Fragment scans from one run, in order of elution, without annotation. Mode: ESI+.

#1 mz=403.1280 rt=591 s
403.1283 (1000)
385.2024 (43)
273.0287 (637)
119.0854 (23)
107.0853 (21)
95.0856 (40)
81.0699 (23)

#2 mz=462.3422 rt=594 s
462.3428 (1000)
132.1020 (191)
104.1070 (986)
86.0965 (36)

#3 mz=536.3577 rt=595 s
536.3586 (769)
132.1020 (193)
104.1070 (1000)
86.0966 (39)

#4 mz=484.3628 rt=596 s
466.3489 (164)
443.2399 (36)
425.2513 (89)
342.2280 (48)
324.2162 (104)
306.2068 (41)
297.2425 (82)
296.2587 (32)
279.2314 (240)
188.1284 (104)
185.0778 (39)
184.0732 (94)
172.1333 (397)
170.1177 (1000)
169.1222 (162)
154.1227 (445)
153.0912 (87)
135.0805 (44)
128.1432 (48)
127.1117 (41)
125.0965 (80)
121.1010 (34)
109.1014 (125)
107.0857 (106)
104.1070 (86)
97.1013 (39)
95.0855 (44)
81.0701 (114)

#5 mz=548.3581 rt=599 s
548.3586 (794)
132.1021 (199)
104.1071 (1000)
86.0966 (43)

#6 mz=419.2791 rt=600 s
419.2802 (1000)
401.2293 (16)
321.1693 (73)
265.1432 (21)
221.1533 (26)
211.1701 (24)
209.1174 (448)
191.1057 (20)
181.1224 (298)
180.1144 (36)
153.1278 (21)
151.1119 (24)
141.0547 (19)
139.1116 (15)
137.0962 (29)
135.0805 (16)
125.0961 (36)
113.0597 (22)
109.1010 (16)
97.1012 (37)
95.0856 (18)
95.0492 (22)
83.0130 (25)

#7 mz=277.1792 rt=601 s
277.1820 (34)
259.1693 (61)
221.1175 (502)
203.1068 (203)
165.0548 (1000)
147.0442 (739)

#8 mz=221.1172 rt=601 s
221.1155 (110)
203.1433 (135)
203.1067 (134)
189.0916 (33)
175.1481 (107)
175.1121 (56)
165.0548 (503)
161.1330 (40)
161.0962 (105)
147.1169 (50)
147.0807 (38)
147.0442 (1000)
133.1012 (78)
123.1167 (37)
119.0852 (61)
107.0859 (33)
95.0857 (37)
93.0698 (36)

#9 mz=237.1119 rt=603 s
237.1113 (659)
219.1756 (74)
219.1018 (123)
209.1174 (1000)
205.1223 (78)
195.1014 (185)
191.1067 (262)
181.1216 (169)
181.0497 (619)
172.9776 (100)
163.1120 (100)
163.0753 (77)
163.0388 (125)
159.1172 (90)
153.0547 (480)
149.0965 (71)
145.1014 (100)
135.0438 (47)
125.0600 (130)
121.1013 (83)
115.0390 (139)
111.0806 (137)
111.0441 (312)
107.0856 (170)
95.0856 (46)
93.0703 (46)
83.0494 (97)
81.0701 (81)

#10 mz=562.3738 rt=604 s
562.3745 (723)
178.1074 (57)
132.1019 (241)
104.1070 (1000)
86.0965 (45)

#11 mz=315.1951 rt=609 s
315.1952 (1000)
297.1845 (555)
269.1896 (140)
255.1744 (34)
251.1795 (37)
241.1956 (51)
229.1954 (729)
227.1434 (58)
213.1279 (68)
209.1326 (39)
199.1120 (91)
197.1323 (39)
195.1171 (58)
187.1119 (765)
173.1321 (76)
171.1168 (45)
171.0806 (43)
159.1170 (59)
157.1023 (42)
147.0804 (42)
145.1012 (52)
133.1013 (53)
131.0855 (45)
119.0856 (37)
109.1013 (38)
107.0857 (47)
95.0856 (63)
81.0700 (36)

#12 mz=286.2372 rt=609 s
269.2086 (33)
251.2004 (83)
227.2010 (400)
174.1127 (153)
156.1021 (1000)
128.1070 (434)
95.0855 (31)

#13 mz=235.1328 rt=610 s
235.1328 (807)
217.1591 (102)
217.1226 (1000)
211.9388 (38)
189.1639 (121)
189.1277 (97)
179.1067 (90)
179.0709 (114)
177.0914 (32)
175.1482 (110)
175.1118 (137)
175.0750 (139)
161.1325 (78)
161.0598 (44)
151.0763 (33)
147.1168 (124)
147.0805 (45)
137.0964 (35)
133.1012 (116)
121.1013 (117)
119.0857 (114)
109.1014 (48)
109.0652 (33)
107.0856 (33)
105.0701 (112)
95.0856 (120)
93.0702 (35)
81.0702 (47)

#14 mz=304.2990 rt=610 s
304.2995 (1000)
212.2374 (259)
91.0543 (429)

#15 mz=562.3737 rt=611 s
562.3744 (1000)
192.1229 (34)
132.1020 (191)
104.1071 (907)
86.0966 (37)

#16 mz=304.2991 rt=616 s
304.2995 (1000)
212.2375 (218)
91.0543 (368)
80.0497 (17)

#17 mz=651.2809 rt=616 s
608.4035 (89)
510.4281 (336)
425.2663 (1000)
250.1390 (34)
230.9930 (46)
164.0084 (66)
120.9662 (84)
111.0806 (36)
87.0382 (41)

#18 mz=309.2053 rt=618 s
291.1950 (102)
291.1382 (175)
277.1794 (69)
253.1439 (229)
221.1176 (1000)
217.1221 (41)
203.1070 (123)
193.1226 (156)
179.1076 (33)
175.1120 (396)
165.0550 (70)
161.0960 (132)
137.0603 (35)
133.1012 (83)
133.0648 (221)
121.1013 (37)
119.0855 (66)
115.0391 (963)
109.1012 (70)
107.0857 (41)
105.0701 (36)
97.0647 (33)
95.0857 (83)
87.0442 (110)
85.0286 (833)
83.0857 (35)

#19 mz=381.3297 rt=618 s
381.3301 (1000)
365.2995 (39)
363.3195 (76)
347.2890 (22)
147.0227 (6)
145.0429 (168)
131.0272 (26)
129.0480 (158)
119.0854 (6)
113.0163 (16)
109.1016 (7)
95.0161 (6)
81.0701 (7)

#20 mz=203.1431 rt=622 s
203.1429 (1000)
185.1323 (308)
170.1089 (121)
161.1324 (25)
161.0960 (13)
159.1168 (11)
157.1012 (55)
143.0854 (10)
119.0854 (26)

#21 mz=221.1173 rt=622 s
221.1174 (812)
203.1067 (238)
193.1221 (40)
179.1068 (582)
175.1119 (224)
165.0548 (747)
161.0963 (1000)
137.0598 (109)
133.1013 (34)

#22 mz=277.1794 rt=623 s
277.1818 (275)
259.2062 (40)
236.1727 (142)
221.1172 (679)
219.1382 (116)
203.1068 (730)
179.1070 (186)
175.1119 (254)
165.0550 (364)
163.0754 (84)
161.0961 (1000)
159.1170 (40)
147.0442 (87)
133.1010 (53)
123.0808 (30)
121.1015 (31)
121.0649 (33)
119.0860 (43)
107.0860 (32)
105.0703 (30)
81.0699 (36)

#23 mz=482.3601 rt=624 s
482.3611 (215)
184.0735 (144)
125.0000 (48)
104.1071 (1000)
86.0966 (106)

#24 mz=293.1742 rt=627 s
293.1747 (396)
237.1122 (1000)
219.1016 (84)
209.1173 (399)
195.1016 (54)
191.1067 (88)
181.0496 (332)
163.0394 (36)
153.0549 (110)
149.0965 (30)
135.0442 (32)
111.0805 (31)
111.0441 (79)

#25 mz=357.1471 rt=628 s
357.1479 (1000)
339.2302 (32)
296.2945 (669)
213.1282 (23)
175.1127 (21)
123.1166 (25)
121.1015 (30)
109.1012 (20)
95.0858 (33)

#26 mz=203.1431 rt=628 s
203.1433 (1000)
185.1326 (260)
175.1119 (9)
170.1091 (104)
161.1326 (28)
161.0963 (30)
159.1169 (9)
157.1015 (64)
156.0938 (8)
155.0860 (9)
147.1169 (10)
145.1015 (12)
143.0858 (13)
133.1015 (26)
129.9790 (11)
119.0857 (32)
111.9682 (18)
105.0700 (11)

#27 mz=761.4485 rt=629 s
761.4440 (120)
551.2509 (114)
535.4332 (1000)
325.2347 (191)
285.2424 (31)
184.0732 (83)

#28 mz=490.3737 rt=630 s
490.3740 (990)
132.1020 (206)
104.1070 (1000)
86.0965 (35)

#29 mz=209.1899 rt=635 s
209.1901 (1000)
191.1794 (12)
191.1069 (21)
167.1429 (9)
153.1278 (43)
150.0663 (33)
139.1118 (83)
135.9701 (30)
135.1168 (34)
125.0962 (118)
123.1174 (9)
121.1016 (47)
118.9675 (6)
117.9600 (60)
111.0807 (101)
109.1011 (35)
109.0654 (7)
107.0858 (50)
97.1012 (11)
97.0650 (110)
95.0856 (48)
93.0698 (33)
85.0651 (9)
83.0856 (28)
83.0493 (71)
82.9450 (10)
81.0700 (35)
79.0546 (8)

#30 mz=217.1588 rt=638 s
217.1590 (1000)
199.1482 (136)
184.1248 (25)
175.1482 (21)
175.1120 (11)
173.1326 (22)
171.1169 (157)
170.1091 (23)
161.0962 (27)
159.1169 (23)
157.1014 (45)
156.0934 (11)
145.1013 (7)
143.0859 (15)
133.1012 (27)
119.0856 (17)
90.9766 (7)
80.9480 (27)

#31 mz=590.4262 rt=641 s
573.4005 (211)
447.3469 (42)
447.2585 (144)
335.2581 (56)
291.2314 (529)
247.2048 (262)
209.1169 (38)
177.1129 (237)
165.0912 (219)
149.0964 (124)
147.0806 (111)
133.0861 (726)
121.0649 (302)
104.1072 (124)
91.0542 (36)
89.0598 (1000)
87.0443 (140)
85.1014 (279)

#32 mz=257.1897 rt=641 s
257.1901 (624)
239.1798 (69)
229.1953 (100)
215.1796 (241)
201.1275 (191)
199.1484 (68)
187.1482 (123)
187.1119 (63)
173.1326 (1000)
173.0968 (90)
171.1169 (152)
162.1405 (58)
161.1327 (177)
159.1170 (141)
157.1011 (80)
147.1167 (56)
145.1013 (313)
137.0963 (56)
135.1169 (414)
133.1013 (411)
131.0856 (446)
125.0961 (140)
123.0805 (240)
121.1012 (87)
119.0856 (110)
107.0856 (142)
105.0700 (212)
95.0856 (148)

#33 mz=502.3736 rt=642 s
502.3766 (30)
485.3487 (306)
447.3482 (37)
359.2069 (582)
335.2590 (90)
291.2318 (443)
271.1549 (32)
247.2057 (275)
209.1175 (151)
177.1124 (210)
165.0913 (397)
149.0964 (105)
147.0808 (125)
133.0860 (776)
121.0650 (505)
93.0699 (69)
89.0598 (1000)
87.0442 (103)
85.1013 (226)

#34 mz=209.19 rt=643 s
209.1901 (1000)
191.1793 (17)
153.1275 (27)
135.1168 (22)
125.0963 (17)
121.1012 (27)
113.0961 (85)
111.0805 (430)
109.1012 (25)
107.0856 (48)
97.1012 (18)
97.0648 (70)
95.0856 (149)
93.0699 (55)
85.1013 (74)
83.0857 (28)
81.0701 (33)

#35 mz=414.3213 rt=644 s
397.2947 (46)
396.4207 (34)
291.2331 (40)
271.1538 (1000)
209.1166 (76)
177.1122 (88)
165.0910 (456)
147.0805 (78)
133.0859 (211)
121.0648 (612)
95.0857 (40)
93.0701 (81)
89.0598 (448)
85.1012 (207)
81.0700 (30)

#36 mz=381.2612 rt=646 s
381.2617 (1000)
365.2978 (52)
364.3164 (19)
363.3197 (85)
347.2885 (27)
299.2773 (11)
195.1216 (7)
145.0429 (209)
133.0860 (8)
131.0274 (23)
129.0479 (200)
113.0163 (7)
95.0853 (10)
95.0160 (8)
89.0599 (21)

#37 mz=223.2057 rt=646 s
223.2060 (1000)
215.9659 (12)
205.1960 (17)
181.1581 (13)
177.0916 (14)
167.1074 (13)
158.9723 (40)
153.1275 (107)
149.1324 (36)
149.0953 (12)
149.0233 (17)
139.1118 (211)
135.1168 (20)
130.9768 (10)
125.0963 (182)
123.1172 (12)
123.0813 (12)
121.1010 (33)
112.9670 (12)
111.0807 (103)
109.1014 (19)
107.0854 (46)
97.0650 (45)
95.0857 (48)
93.0700 (40)
83.0857 (49)
83.0493 (45)
81.0701 (42)

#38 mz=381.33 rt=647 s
381.3304 (1000)
365.2979 (30)
363.3204 (67)
347.2879 (31)
145.0429 (179)
131.0276 (17)
129.0479 (161)
113.0170 (7)
109.1013 (7)
89.0598 (7)
81.0701 (7)

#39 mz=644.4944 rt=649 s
627.4664 (65)
447.3494 (45)
257.2474 (105)
177.1123 (225)
133.0859 (588)
117.0912 (74)
89.0598 (1000)
87.0442 (70)
85.1013 (176)

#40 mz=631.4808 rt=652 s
570.4295 (67)
490.4620 (1000)
472.4514 (813)
262.2528 (620)
252.2320 (269)
133.1010 (57)
119.0856 (64)
109.1010 (77)
105.0701 (42)
97.1014 (57)
96.0809 (37)
95.0856 (106)
94.0653 (38)
93.0700 (48)
91.0544 (61)
83.0857 (76)
81.0701 (129)
79.0543 (81)

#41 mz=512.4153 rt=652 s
495.3897 (182)
447.3492 (40)
327.2012 (113)
301.2738 (48)
283.1749 (35)
257.2474 (87)
239.1491 (33)
213.2214 (35)
177.1122 (182)
133.0860 (585)
117.0910 (60)
99.1167 (31)
97.1013 (45)
89.0598 (1000)
87.0443 (32)
85.1013 (156)

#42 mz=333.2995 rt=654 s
151.0966 (542)
133.0861 (212)
122.9783 (43)
107.0705 (77)
104.9677 (31)
89.0598 (1000)
85.1013 (516)

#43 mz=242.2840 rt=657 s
242.2844 (1000)
85.1013 (108)
78.0086 (8)

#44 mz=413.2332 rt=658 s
413.2340 (1000)
301.1077 (398)
242.0948 (229)
188.9833 (105)
129.9701 (23)

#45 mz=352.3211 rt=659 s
352.3221 (243)
335.2945 (1000)
317.2835 (149)
299.2735 (47)
251.2010 (49)
195.1746 (60)
179.1431 (52)
173.1328 (41)
161.1327 (113)
151.1482 (67)
149.1326 (59)
147.1171 (42)
141.1276 (127)
137.1326 (141)
135.1170 (91)
133.1014 (64)
123.1170 (300)
121.1013 (113)
119.0856 (49)
111.1169 (65)
109.1013 (489)
107.0856 (68)
97.1012 (126)
95.0856 (798)
93.0700 (80)
83.0857 (176)
81.0701 (755)
79.0544 (73)

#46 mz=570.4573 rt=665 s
553.4296 (97)
371.2271 (82)
271.2631 (64)
227.2010 (45)
177.1119 (169)
133.0860 (632)
117.0910 (70)
107.0706 (50)
89.0598 (1000)
87.0442 (54)
85.1013 (189)

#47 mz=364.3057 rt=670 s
347.2812 (108)
319.2835 (299)
237.0703 (32)
179.0915 (171)
161.0813 (50)
151.0966 (1000)
133.0860 (314)
111.1175 (35)
107.0703 (35)
99.1173 (35)
89.0598 (939)
85.1014 (187)

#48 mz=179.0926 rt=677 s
179.0930 (171)
137.0823 (1000)
120.0557 (47)
110.0714 (31)
96.0558 (35)
95.0605 (224)

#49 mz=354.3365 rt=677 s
354.3367 (199)
336.3268 (322)
319.2994 (731)
301.2883 (356)
212.2012 (145)
175.1481 (229)
165.1642 (128)
161.1329 (140)
149.1326 (248)
147.1169 (217)
139.1120 (165)
135.1168 (260)
133.1010 (294)
125.1323 (211)
123.1168 (301)
121.1013 (272)
119.0856 (141)
111.1169 (505)
109.1012 (510)
107.0853 (219)
105.0699 (130)
103.0755 (237)
97.1013 (991)
95.0856 (925)
93.0699 (182)
85.1011 (196)
83.0857 (1000)
81.0701 (672)

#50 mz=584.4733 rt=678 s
567.4447 (175)
447.3482 (54)
371.2280 (97)
329.3058 (49)
285.2778 (77)
221.1390 (47)
177.1124 (239)
133.0860 (624)
117.0913 (63)
107.0703 (46)
97.1014 (44)
89.0598 (1000)
87.0441 (63)
85.1013 (141)

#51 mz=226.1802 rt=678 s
226.1805 (319)
209.1538 (270)
191.1431 (234)
180.1749 (133)
173.1326 (987)
163.1483 (339)
161.9697 (232)
149.1327 (230)
147.1169 (178)
145.1014 (124)
135.1168 (70)
131.0857 (514)
121.1013 (257)
117.9797 (226)
117.0699 (83)
116.9720 (100)
111.0804 (132)
109.1013 (161)
107.0856 (613)
105.0699 (91)
97.1013 (89)
97.0648 (143)
95.0856 (859)
93.0700 (419)
91.0543 (154)
83.0857 (208)
81.0701 (1000)
79.0545 (281)

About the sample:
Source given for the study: environmental samples
Acquired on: Q Exactive
This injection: latitude and longitude as deposited: 34.85 N, 121.44 W; method: C18 reverse phase, positive ESI, Q Exactive; material: seawater dissolved organic matter; extract: PPL solid-phase extraction, methanol elution
Data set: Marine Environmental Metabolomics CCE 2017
